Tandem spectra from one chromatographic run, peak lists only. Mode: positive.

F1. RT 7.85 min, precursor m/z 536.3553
98.9815(0.05)
104.1043(0.05)
109.1003(0.05)
111.1165(0.05)
142.0214(0.07)
149.1252(0.06)
155.0055(0.09)
216.0586(0.06)
321.3049(0.10)
339.2113(0.05)
364.3436(0.21)
365.3475(0.08)
366.3273(0.13)
367.3295(0.05)
384.3392(0.05)
395.3402(1.00)
396.3421(0.35)
397.3464(0.08)

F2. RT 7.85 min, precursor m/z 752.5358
119.0817(0.19)
169.0181(0.14)
175.1435(0.12)
184.0669(0.93)
203.1688(0.21)
294.3044(0.11)
307.2908(0.13)
331.2736(0.12)
341.2878(0.12)
361.2615(1.00)
362.2644(0.29)
363.2834(0.12)
389.2964(0.28)
392.2842(0.34)
435.2794(0.13)
495.3926(0.24)
611.5215(0.20)
613.5357(0.34)

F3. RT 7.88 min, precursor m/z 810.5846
146.9789(0.20)
184.0698(1.00)
185.0732(0.09)
603.5208(0.05)
625.5063(0.10)
749.4984(0.07)
750.4965(0.04)
808.5699(0.12)
810.5856(0.07)

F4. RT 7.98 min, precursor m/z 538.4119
98.9799(0.06)
104.1048(0.84)
105.1083(0.04)
124.9973(0.21)
144.0845(0.05)
155.0052(0.06)
184.0690(1.00)
321.2004(0.07)
332.8503(0.05)
339.2099(0.06)
367.3015(0.05)
395.3418(0.15)
396.3490(0.07)
478.3228(0.06)
479.3139(0.05)
504.3336(0.06)
536.3265(0.06)
538.4108(0.66)

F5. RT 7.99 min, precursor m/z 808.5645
124.9968(0.05)
146.9782(0.25)
184.0698(1.00)
185.0719(0.09)
603.5193(0.05)
625.5016(0.16)
626.4983(0.06)
749.4924(0.07)
808.5657(0.16)

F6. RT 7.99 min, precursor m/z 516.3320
96.0902(0.09)
120.9639(0.23)
147.0776(0.10)
168.0036(0.10)
170.0893(0.10)
176.9877(0.78)
212.0567(0.11)
313.1896(0.11)
339.2174(0.10)
393.3337(0.16)
455.2803(0.22)
473.2894(1.00)
474.2961(0.43)
475.2972(0.21)
485.2132(0.11)
489.2542(0.11)
503.2476(0.12)
516.3297(0.29)

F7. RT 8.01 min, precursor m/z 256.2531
105.0678(0.07)
109.0919(0.07)
115.9599(0.11)
118.9163(0.07)
126.9574(0.08)
129.9741(0.10)
131.1243(0.07)
135.0028(0.06)
135.1160(0.07)
148.9659(0.07)
150.9399(0.08)
165.1092(0.08)
167.0664(0.12)
176.9721(0.06)
178.8572(0.07)
186.1815(0.07)
228.8874(0.07)
256.2530(1.00)

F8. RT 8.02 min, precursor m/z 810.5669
146.9760(0.11)
184.0661(1.00)
185.0696(0.06)
603.5118(0.05)
625.4896(0.09)
749.4779(0.07)
808.5513(0.11)
810.5657(0.08)

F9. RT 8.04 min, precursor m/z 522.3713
98.9792(0.20)
104.1040(0.15)
155.0060(0.32)
184.0661(1.00)
193.0828(0.13)
197.0956(0.12)
255.0398(0.12)
263.0924(0.20)
339.2058(0.22)
339.2711(0.14)
341.2889(0.15)
354.2930(0.13)
382.2408(0.15)
477.8264(0.14)
479.1003(0.12)
491.2336(0.12)
502.3078(0.14)
509.2504(0.12)

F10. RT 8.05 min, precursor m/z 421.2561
98.9794(0.58)
120.0052(0.13)
124.9946(0.17)
130.9918(0.14)
140.9782(0.13)
155.0045(1.00)
156.0054(0.18)
163.0085(0.19)
169.0195(0.16)
181.0481(0.14)
184.0652(0.31)
189.1187(0.13)
295.1814(0.16)
298.0246(0.13)
321.2004(0.26)
337.1708(0.17)
339.2059(0.38)
419.2515(0.14)

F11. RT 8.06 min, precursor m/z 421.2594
86.1007(0.12)
98.9816(0.30)
109.0967(0.15)
123.1170(0.12)
124.9955(0.37)
134.0638(0.16)
155.0056(1.00)
163.0090(0.18)
169.0151(0.13)
171.0270(0.13)
184.0688(0.20)
185.0063(0.23)
198.9926(0.11)
210.9998(0.11)
295.1862(0.13)
321.1991(0.32)
336.1818(0.17)
339.2113(0.21)

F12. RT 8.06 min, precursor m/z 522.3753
104.1043(0.12)
155.0033(0.15)
173.0130(0.20)
175.1465(0.11)
181.0548(0.12)
184.0677(1.00)
225.0542(0.12)
319.1743(0.16)
321.1875(0.12)
327.1606(0.12)
339.2859(0.17)
341.2941(0.42)
345.3474(0.12)
348.3554(0.15)
348.3856(0.13)
478.3216(0.15)
504.3385(0.27)
519.2462(0.14)

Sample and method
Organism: Homo sapiens
Mass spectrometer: maXis
Preparation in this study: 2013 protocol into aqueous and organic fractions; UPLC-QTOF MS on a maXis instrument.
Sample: method: organic extract, maXis; material: gastrointestinal mucosal biopsy or stool
Study: Human dataset
Tags: Human, Gastrointestinal tract
